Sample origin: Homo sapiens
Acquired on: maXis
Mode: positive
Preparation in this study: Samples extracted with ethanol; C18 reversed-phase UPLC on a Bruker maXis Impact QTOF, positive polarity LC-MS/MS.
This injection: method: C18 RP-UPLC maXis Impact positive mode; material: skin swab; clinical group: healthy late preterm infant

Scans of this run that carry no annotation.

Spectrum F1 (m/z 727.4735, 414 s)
#1 133.0903 100
#2 724.4515 67
#3 247.2158 50
#4 291.2431 48
#5 724.9545 47
#6 177.1193 40
#7 89.0618 37
#8 725.4593 28
#9 121.0686 27
#10 144.0824 26

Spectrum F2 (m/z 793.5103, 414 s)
#1 793.5019 100
#2 133.0905 12
#3 791.0044 11
#4 790.4941 8
#5 291.2429 8
#6 247.2150 7
#7 177.1196 7
#8 791.5087 6
#9 144.0821 5
#10 89.0620 5

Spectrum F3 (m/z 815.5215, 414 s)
#1 815.5163 100
#2 133.0910 14
#3 813.0187 10
#4 812.5092 8
#5 247.2153 8
#6 813.5283 7
#7 177.1190 7
#8 291.2432 6
#9 89.0625 6
#10 166.0968 4

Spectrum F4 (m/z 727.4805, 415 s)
#1 133.0915 100
#2 724.4546 74
#3 247.2163 63
#4 724.9593 62
#5 177.1199 53
#6 291.2451 45
#7 89.0631 41
#8 725.4633 35
#9 121.0694 31
#10 166.0974 23

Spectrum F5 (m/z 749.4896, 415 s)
#1 749.4795 100
#2 133.0915 12
#3 746.4697 10
#4 247.2176 8
#5 746.9740 8
#6 177.1198 6
#7 291.2451 6
#8 747.4792 5
#9 89.0627 4
#10 144.0828 4

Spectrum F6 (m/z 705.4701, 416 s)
#1 365.1523 100
#2 366.1556 20
#3 163.0826 3

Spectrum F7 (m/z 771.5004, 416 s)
#1 771.4923 100
#2 133.0918 15
#3 768.9890 10
#4 768.4853 9
#5 247.2170 8
#6 177.1197 7
#7 89.0630 6
#8 291.2450 6
#9 769.4999 6
#10 166.0974 4

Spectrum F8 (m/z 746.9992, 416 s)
#1 133.0914 100
#2 247.2170 57
#3 291.2451 52
#4 177.1202 49
#5 89.0626 36
#6 144.0826 26
#7 166.0977 22
#8 407.2222 22
#9 121.0698 22
#10 124.0847 21

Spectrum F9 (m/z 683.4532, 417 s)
#1 680.4318 100
#2 133.0920 92
#3 680.9323 75
#4 247.2183 70
#5 89.0634 50
#6 177.1208 47
#7 291.2456 43
#8 681.4353 40
#9 121.0699 34
#10 144.0838 26

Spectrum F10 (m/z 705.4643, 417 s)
#1 365.1538 100
#2 705.4544 64
#3 366.1575 20
#4 133.0919 7
#5 702.4460 6
#6 702.9484 4
#7 247.2185 4
#8 177.1211 3

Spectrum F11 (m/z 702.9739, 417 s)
#1 365.1537 100
#2 133.0918 14
#3 247.2182 9
#4 366.1571 8
#5 177.1214 8
#6 291.2464 8
#7 89.0630 7
#8 163.0840 5
#9 121.0702 5
#10 144.0835 4

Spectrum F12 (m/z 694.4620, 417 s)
#1 133.0924 100
#2 247.2185 70
#3 291.2464 49
#4 89.0630 41
#5 177.1207 40
#6 451.2523 36
#7 691.4307 33
#8 407.2233 29
#9 495.2804 29
#10 165.0991 27

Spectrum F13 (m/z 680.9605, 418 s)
#1 365.1541 100
#2 133.0923 55
#3 247.2182 41
#4 337.1220 31
#5 177.1206 26
#6 291.2462 26
#7 89.0636 24
#8 366.1589 20
#9 121.0703 17
#10 451.2534 17

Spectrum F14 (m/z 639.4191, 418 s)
#1 639.4109 100
#2 636.4018 10
#3 133.0921 8
#4 636.9047 7
#5 247.2180 6
#6 89.0627 4
#7 637.4054 4
#8 177.1204 4
#9 291.2470 3
#10 121.0701 3

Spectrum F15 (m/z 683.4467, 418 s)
#1 683.4386 100
#2 133.0921 11
#3 680.4276 9
#4 680.9315 7
#5 247.2177 6
#6 177.1208 4
#7 681.4315 4
#8 291.2463 4
#9 89.0632 4
#10 144.0833 3

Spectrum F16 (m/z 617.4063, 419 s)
#1 617.3972 100
#2 614.3883 12
#3 133.0918 8
#4 614.8901 7
#5 247.2169 6
#6 121.0698 4
#7 177.1199 4
#8 89.0633 4
#9 615.3931 4
#10 540.0311 3

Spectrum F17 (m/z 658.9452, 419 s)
#1 133.0916 100
#2 247.2181 65
#3 365.1552 55
#4 177.1201 45
#5 291.2452 45
#6 89.0630 38
#7 144.0837 34
#8 121.0707 33
#9 451.2513 28
#10 166.0985 21

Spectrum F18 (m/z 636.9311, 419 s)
#1 133.0916 100
#2 247.2175 82
#3 177.1206 59
#4 291.2465 55
#5 121.0698 39
#6 89.0637 39
#7 633.4443 34
#8 144.0826 34
#9 451.2516 31
#10 166.0986 31

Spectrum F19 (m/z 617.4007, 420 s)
#1 617.3952 100
#2 319.2390 27
#3 614.3856 10
#4 133.0908 8
#5 614.8883 7
#6 320.2415 5
#7 247.2164 4
#8 540.0300 4
#9 615.3912 4
#10 121.0702 4

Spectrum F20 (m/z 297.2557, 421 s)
#1 169.1295 100
#2 95.0891 28
#3 155.1502 23
#4 109.1060 18
#5 81.0728 18
#6 135.1221 10
#7 127.1167 9
#8 170.1324 9
#9 119.0898 7
#10 279.2432 7

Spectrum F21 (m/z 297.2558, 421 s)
#1 169.1299 100
#2 95.0887 41
#3 81.0727 25
#4 155.1505 23
#5 109.1054 18
#6 135.1217 15
#7 107.0892 14
#8 121.1066 10
#9 93.0732 10
#10 170.1328 10

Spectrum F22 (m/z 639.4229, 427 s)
#1 639.4236 100
#2 133.0905 6
#3 636.3947 5
#4 89.0626 4
#5 177.1190 3
#6 636.8966 3
#7 247.2153 3
#8 637.4064 2
#9 636.4459 2
#10 451.2470 2

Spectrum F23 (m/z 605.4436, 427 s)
#1 605.4451 100
#2 133.0911 4
#3 602.3820 4
#4 603.3898 3
#5 602.8859 2
#6 602.2314 2
#7 603.2328 2
#8 89.0623 2
#9 247.2144 1
#10 177.1177 1

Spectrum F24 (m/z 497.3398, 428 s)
#1 497.3384 100
#2 494.3280 18
#3 494.8309 13
#4 133.0910 6
#5 495.3327 6
#6 89.0625 4
#7 177.1185 3
#8 241.2264 3
#9 144.0812 2
#10 247.2158 2

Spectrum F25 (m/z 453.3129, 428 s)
#1 453.3114 100
#2 450.2999 47
#3 450.8034 29
#4 89.0634 12
#5 451.3072 12
#6 133.0894 9
#7 241.2273 7
#8 177.1197 5
#9 277.1118 5
#10 251.0902 4

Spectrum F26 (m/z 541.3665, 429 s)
#1 541.3665 100
#2 538.3580 11
#3 538.8585 10
#4 133.0911 8
#5 89.0619 6
#6 539.3608 5
#7 177.1190 4
#8 241.2243 4
#9 166.0977 2
#10 102.0716 2

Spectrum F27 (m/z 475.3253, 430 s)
#1 473.3633 100
#2 475.3243 42
#3 472.3168 12
#4 472.8176 9
#5 133.0907 3

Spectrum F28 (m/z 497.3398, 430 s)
#1 497.3386 100
#2 494.3296 22
#3 494.8321 17
#4 133.0910 8
#5 89.0622 7
#6 495.3333 7
#7 177.1199 3
#8 241.2249 2
#9 251.0921 2
#10 333.2025 1

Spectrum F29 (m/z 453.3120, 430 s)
#1 453.3101 100
#2 450.3015 50
#3 450.8023 39
#4 133.0912 12
#5 451.3065 11
#6 89.0625 9
#7 251.0894 6
#8 241.2258 4
#9 428.2883 4
#10 451.8015 4

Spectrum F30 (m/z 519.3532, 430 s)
#1 519.3524 100
#2 517.3899 96
#3 516.3430 14
#4 516.8445 13
#5 133.0905 4

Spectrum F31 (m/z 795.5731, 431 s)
#1 795.5729 100
#2 793.5580 3
#3 133.0910 1

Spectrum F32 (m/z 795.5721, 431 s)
#1 795.5718 100
#2 793.5547 2
#3 133.0912 1

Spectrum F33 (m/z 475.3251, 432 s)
#1 473.3624 100
#2 475.3237 70
#3 472.3145 26
#4 472.8153 16
#5 133.0919 7
#6 89.0623 4

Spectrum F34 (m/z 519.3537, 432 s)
#1 517.3901 100
#2 519.3513 97
#3 516.3416 13
#4 516.8462 10
#5 133.0909 6
#6 89.0623 4
#7 177.1202 3

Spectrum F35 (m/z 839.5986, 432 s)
#1 839.5997 100
#2 837.5845 1
#3 133.0903 1
#4 836.6519 1

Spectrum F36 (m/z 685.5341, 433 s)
#1 133.0907 100
#2 683.4586 65
#3 177.1188 42
#4 89.0622 42
#5 221.1469 13
#6 85.1034 10
#7 117.0942 10
#8 271.2720 7
#9 113.1366 6
#10 315.3041 6

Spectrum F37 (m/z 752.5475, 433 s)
#1 752.5480 100
#2 749.5288 3
#3 750.5341 1

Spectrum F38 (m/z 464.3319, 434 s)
#1 133.0905 100
#2 89.0622 58
#3 177.1177 27
#4 318.2184 21
#5 85.1050 20
#6 289.1699 13
#7 333.1996 10
#8 375.2108 9
#9 377.2254 8
#10 71.0854 8

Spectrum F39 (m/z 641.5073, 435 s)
#1 133.0907 100
#2 89.0620 45
#3 639.4292 44
#4 177.1178 41
#5 85.1033 11
#6 134.0942 10
#7 221.1469 7
#8 113.1375 6
#9 99.1190 5
#10 175.1023 5

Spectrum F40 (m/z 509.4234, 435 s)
#1 507.3479 100
#2 133.0904 68
#3 89.0623 38
#4 177.1187 17
#5 85.1030 15
#6 362.2465 8
#7 327.2139 7
#8 333.2052 5
#9 144.0820 5
#10 289.1719 5

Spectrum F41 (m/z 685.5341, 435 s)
#1 133.0904 100
#2 177.1185 46
#3 89.0621 44
#4 683.4595 19
#5 85.1039 9
#6 134.0938 8
#7 221.1454 7
#8 113.1362 6
#9 117.0951 6
#10 271.2744 6

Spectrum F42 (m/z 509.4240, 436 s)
#1 507.3479 100
#2 133.0902 83
#3 89.0621 51
#4 177.1195 38
#5 85.1037 21
#6 362.2445 13
#7 327.2151 10
#8 333.1991 10
#9 289.1718 8
#10 377.2298 8

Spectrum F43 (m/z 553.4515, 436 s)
#1 133.0905 100
#2 551.3755 55
#3 89.0622 53
#4 177.1193 40
#5 85.1035 17
#6 371.2446 8
#7 134.0951 7
#8 221.1467 7
#9 117.0937 7
#10 71.0875 7

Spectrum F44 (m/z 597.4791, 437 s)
#1 133.0906 100
#2 89.0622 43
#3 177.1189 35
#4 595.4009 22
#5 85.1042 11
#6 221.1475 7
#7 415.2690 6
#8 117.0955 6
#9 127.1514 6
#10 111.1202 6

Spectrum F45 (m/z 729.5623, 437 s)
#1 133.0905 100
#2 177.1189 54
#3 89.0621 40
#4 221.1465 16
#5 85.1034 10
#6 134.0936 9
#7 127.1522 8
#8 117.0955 8
#9 183.2167 8
#10 727.4824 7

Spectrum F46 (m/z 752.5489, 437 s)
#1 751.5450 100
#2 752.5485 37

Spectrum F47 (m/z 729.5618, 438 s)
#1 133.0905 100
#2 89.0622 60
#3 177.1190 50
#4 183.2171 11
#5 85.1033 11
#6 221.1482 11
#7 113.1365 9
#8 117.0941 8
#9 127.1531 8
#10 71.0878 7

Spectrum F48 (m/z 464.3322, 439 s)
#1 133.0909 100
#2 89.0624 55
#3 177.1181 26
#4 85.1037 16
#5 283.1862 14
#6 333.1999 11
#7 134.0917 9
#8 377.2272 8
#9 239.1577 8
#10 71.0882 8

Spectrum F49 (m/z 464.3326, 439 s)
#1 89.0624 100
#2 133.0909 94
#3 177.1189 37
#4 85.1039 25
#5 283.1852 14
#6 333.2012 14
#7 71.0878 13
#8 239.1594 9
#9 289.1768 9
#10 134.0930 9

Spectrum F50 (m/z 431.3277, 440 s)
#1 429.3352 100
#2 428.2887 22
#3 428.7876 21
#4 133.0904 6
#5 89.0623 6

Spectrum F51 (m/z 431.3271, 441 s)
#1 429.3361 100
#2 428.2879 14
#3 428.7902 14
#4 133.0912 4
#5 89.0625 3

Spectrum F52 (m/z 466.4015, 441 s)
#1 133.0909 100
#2 89.0621 95
#3 177.1195 36
#4 85.1035 28
#5 283.1843 19
#6 195.1330 12
#7 71.0881 11
#8 134.0959 10
#9 289.1749 10
#10 333.1984 9

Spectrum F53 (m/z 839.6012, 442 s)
#1 839.6008 100
#2 133.0901 1
#3 836.6578 1

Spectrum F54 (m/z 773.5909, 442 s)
#1 133.0909 100
#2 177.1189 48
#3 89.0624 38
#4 183.2182 16
#5 221.1469 12
#6 117.0947 9
#7 127.1525 7
#8 85.1040 7
#9 175.1020 7
#10 271.2747 7

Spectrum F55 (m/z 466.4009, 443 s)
#1 89.0622 100
#2 133.0906 97
#3 177.1190 38
#4 85.1029 27
#5 283.1876 19
#6 71.0876 17
#7 450.3767 10
#8 195.1323 9
#9 134.0931 9
#10 178.1205 7

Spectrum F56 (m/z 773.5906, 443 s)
#1 133.0907 100
#2 177.1187 46
#3 89.0629 45
#4 183.2181 21
#5 117.0959 11
#6 221.1463 10
#7 773.5915 9
#8 134.0953 9
#9 127.1532 8
#10 315.3024 8

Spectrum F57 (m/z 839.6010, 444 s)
#1 839.6008 100
#2 133.0901 1

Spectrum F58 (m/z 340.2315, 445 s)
#1 340.2316 100
#2 251.0889 23
#3 277.1066 19
#4 207.0617 18
#5 318.2206 14
#6 163.0825 11
#7 233.0795 11
#8 105.0369 11
#9 321.1343 9
#10 181.0463 8

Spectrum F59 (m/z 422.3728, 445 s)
#1 180.9978 100
#2 133.0904 90
#3 89.0622 54
#4 153.0005 36
#5 162.9843 27
#6 177.1206 25
#7 239.1578 23
#8 85.1038 21
#9 199.0088 16
#10 274.1896 12

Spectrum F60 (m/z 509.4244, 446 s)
#1 133.0907 100
#2 89.0624 79
#3 177.1189 40
#4 296.2041 27
#5 85.1037 27
#6 327.2140 10
#7 274.1909 8
#8 296.7104 7
#9 127.1531 7
#10 183.2158 7

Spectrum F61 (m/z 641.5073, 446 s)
#1 133.0907 100
#2 89.0623 57
#3 177.1195 51
#4 183.2177 14
#5 85.1034 11
#6 428.2861 11
#7 221.1472 9
#8 134.0937 8
#9 127.1525 8
#10 117.0954 7

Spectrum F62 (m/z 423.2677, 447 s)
#1 180.9968 100
#2 153.0006 41
#3 162.9853 31
#4 199.0079 17
#5 134.9891 9
#6 237.0621 5
#7 182.0003 5

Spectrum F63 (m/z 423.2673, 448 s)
#1 180.9968 100
#2 153.0005 49
#3 162.9853 36
#4 199.0081 16
#5 134.9889 12
#6 237.0620 4
#7 182.0001 4

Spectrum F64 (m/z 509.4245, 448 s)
#1 133.0906 100
#2 296.2040 94
#3 89.0622 74
#4 177.1185 37
#5 296.7070 23
#6 85.1040 17
#7 327.2138 11
#8 71.0869 8
#9 183.2178 8
#10 283.1837 8

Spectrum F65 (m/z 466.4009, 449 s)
#1 89.0624 100
#2 133.0900 90
#3 180.9961 33
#4 177.1184 27
#5 252.1759 22
#6 85.1034 20
#7 283.1844 14
#8 71.0874 10
#9 162.9855 10
#10 97.1043 8

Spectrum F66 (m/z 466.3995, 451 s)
#1 89.0620 100
#2 133.0903 95
#3 85.1037 27
#4 177.1177 26
#5 180.9949 23
#6 252.1762 15
#7 71.0872 15
#8 283.1851 13
#9 239.1584 8
#10 113.1366 7

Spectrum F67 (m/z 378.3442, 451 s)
#1 133.0909 100
#2 89.0619 81
#3 195.1312 46
#4 85.1039 21
#5 71.0866 19
#6 177.1192 16
#7 230.1615 15
#8 151.1034 11
#9 134.0921 9
#10 90.0658 7

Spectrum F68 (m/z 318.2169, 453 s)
#1 318.2170 100
#2 251.0888 32
#3 207.0611 24
#4 277.1039 21
#5 227.1137 19
#6 183.0841 16
#7 296.2018 15
#8 205.0998 15
#9 149.0636 15
#10 233.0792 15

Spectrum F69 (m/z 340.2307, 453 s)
#1 340.2321 100
#2 251.0905 25
#3 298.2865 23
#4 207.0614 21
#5 105.0366 21
#6 233.0775 18
#7 163.0798 17
#8 277.1068 17
#9 318.2170 13
#10 280.2746 12

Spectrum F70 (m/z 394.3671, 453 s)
#1 195.1282 100
#2 89.0631 82
#3 133.0894 65
#4 134.0961 26
#5 377.3428 23
#6 145.1001 20
#7 207.0213 20
#8 85.1045 19

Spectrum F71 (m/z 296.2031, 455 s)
#1 296.2034 100
#2 251.0890 44
#3 207.0614 37
#4 277.1069 36
#5 233.0780 35
#6 161.0697 30
#7 183.0863 27
#8 163.0339 26
#9 189.0488 17
#10 205.0980 17

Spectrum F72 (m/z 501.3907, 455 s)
#1 501.3915 100
#2 443.3508 3
#3 499.3771 3
#4 274.1866 1
#5 433.2061 1
#6 415.2003 1

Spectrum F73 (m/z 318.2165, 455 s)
#1 318.2162 100
#2 207.0603 41
#3 251.0859 39
#4 150.0690 29
#5 277.1069 27
#6 149.0634 25
#7 161.0698 21
#8 181.0435 21
#9 163.0324 18
#10 105.0356 16

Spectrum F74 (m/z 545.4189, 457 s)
#1 545.4193 100
#2 543.4058 3
#3 487.3736 1
#4 503.3388 1
#5 488.3763 1
#6 133.0891 1

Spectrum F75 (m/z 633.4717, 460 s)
#1 633.4728 100
#2 631.4626 2
#3 630.2621 1
#4 591.3995 1

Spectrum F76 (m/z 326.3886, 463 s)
#1 326.3889 100
#2 186.2284 21
#3 184.2111 2
#4 187.2296 2

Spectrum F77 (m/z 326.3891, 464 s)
#1 326.3882 100
#2 186.2276 22
#3 187.2307 3
#4 184.2121 2

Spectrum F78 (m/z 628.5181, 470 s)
#1 133.0890 100
#2 177.1159 90
#3 409.1401 56
#4 89.0628 41
#5 611.4926 38
#6 628.5087 36
#7 507.2140 32
#8 261.1171 31
#9 415.2706 29
#10 625.4096 24

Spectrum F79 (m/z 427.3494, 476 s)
#1 427.3522 100
#2 225.0839 5
#3 151.0801 4
#4 197.0896 3
#5 133.1072 3
#6 425.3478 3
#7 179.0774 3
#8 185.1346 2

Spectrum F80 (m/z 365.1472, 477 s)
#1 365.1467 100
#2 243.1057 5
#3 105.0372 5

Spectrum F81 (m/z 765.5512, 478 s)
#1 765.5532 100
#2 449.3145 28
#3 450.3199 10
#4 451.2830 10
#5 337.1172 4
#6 452.2810 3
#7 762.5742 2
#8 762.5080 2
#9 763.5077 1
#10 338.1184 1

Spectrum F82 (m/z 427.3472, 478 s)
#1 427.3462 100
#2 381.3273 34
#3 273.2301 7
#4 179.0762 6
#5 382.3337 5
#6 243.1837 4
#7 151.0795 3
#8 383.3116 3
#9 211.1557 3
#10 157.1052 3

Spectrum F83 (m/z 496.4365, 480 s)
#1 493.3427 100
#2 494.3437 52
#3 439.2089 17
#4 133.0912 8
#5 89.0615 4
#6 383.1357 4
#7 449.3520 4
#8 494.5823 4

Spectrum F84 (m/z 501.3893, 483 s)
#1 501.3900 100
#2 499.3726 3
#3 433.2094 2
#4 121.0685 1
#5 498.3014 1
#6 89.0631 1
#7 415.1902 1

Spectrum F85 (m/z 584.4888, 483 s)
#1 133.0893 100
#2 89.0613 52
#3 177.1176 39
#4 567.4577 27
#5 483.3825 23
#6 371.2381 20
#7 285.2893 18
#8 221.1476 17
#9 89.0461 17
#10 581.3848 16

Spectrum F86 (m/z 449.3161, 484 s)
#1 449.3157 100
#2 447.3175 7
#3 405.3243 3
#4 89.0616 3
#5 362.2795 2

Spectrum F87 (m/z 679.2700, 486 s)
#1 365.1458 100
#2 677.4989 69
#3 337.1144 47
#4 366.1506 30
#5 338.1177 11

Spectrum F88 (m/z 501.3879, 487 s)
#1 501.3886 100
#2 499.3757 1
#3 499.3087 1
#4 433.1983 1
#5 498.2851 1

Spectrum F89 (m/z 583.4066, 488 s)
#1 583.4073 100
#2 483.3800 3
#3 580.3768 3
#4 581.4070 3
#5 133.0883 3
#6 581.3123 2
#7 580.9020 2
#8 117.0927 2
#9 283.2666 2
#10 177.1166 2

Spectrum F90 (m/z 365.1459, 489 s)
#1 365.1465 100
#2 243.1149 7
#3 105.0361 6

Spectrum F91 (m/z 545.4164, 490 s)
#1 545.4152 100
#2 337.1101 4
#3 543.3480 2
#4 543.4043 2
#5 542.4206 2

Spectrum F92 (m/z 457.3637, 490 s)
#1 457.3620 100
#2 455.3615 20
#3 421.3584 9
#4 437.3526 7
#5 149.0606 2
#6 439.3769 2
#7 133.1057 2
#8 147.1198 2
#9 149.1393 2
#10 135.1230 2

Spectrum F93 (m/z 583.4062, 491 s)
#1 583.4073 100
#2 581.4279 4
#3 235.0065 3
#4 581.3681 3
#5 180.9935 3
#6 580.3877 3
#7 264.0080 3
#8 483.3792 3
#9 580.8989 2
#10 133.0868 2

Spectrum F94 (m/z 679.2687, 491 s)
#1 365.1457 100
#2 337.1130 52
#3 366.1496 23
#4 677.4935 14
#5 338.1160 11
#6 367.1517 4

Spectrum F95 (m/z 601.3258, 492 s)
#1 601.3261 100
#2 315.1057 39
#3 259.0414 17
#4 527.2509 17
#5 545.2632 15
#6 179.0731 12
#7 499.2560 11
#8 471.1870 10
#9 316.1094 5
#10 546.2650 5

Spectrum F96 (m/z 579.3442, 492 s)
#1 263.0023 100
#2 180.9947 44
#3 235.0063 36
#4 244.9906 20
#5 319.0666 15
#6 199.0054 9
#7 237.0583 9
#8 162.9833 8
#9 264.0070 8
#10 219.0112 8

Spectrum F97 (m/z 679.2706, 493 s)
#1 365.1467 100
#2 337.1134 52
#3 366.1489 28
#4 338.1183 11
#5 677.4681 7
#6 677.4178 3

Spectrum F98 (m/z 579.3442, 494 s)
#1 263.0021 100
#2 180.9947 44
#3 235.0063 35
#4 244.9914 20
#5 319.0673 13
#6 264.0059 10
#7 237.0585 10
#8 199.0058 9
#9 152.9988 8
#10 219.0118 8

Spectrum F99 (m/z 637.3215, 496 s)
#1 581.2568 100
#2 637.3205 37
#3 393.0962 34
#4 582.2599 30
#5 525.1932 29
#6 337.0319 21
#7 526.1959 9
#8 147.1207 6
#9 583.2603 5
#10 469.1281 5

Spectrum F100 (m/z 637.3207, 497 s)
#1 581.2560 100
#2 637.3200 39
#3 393.0952 37
#4 525.1923 30
#5 582.2596 29
#6 337.0330 25
#7 526.1939 10
#8 147.1199 7
#9 469.1285 7
#10 394.0992 5
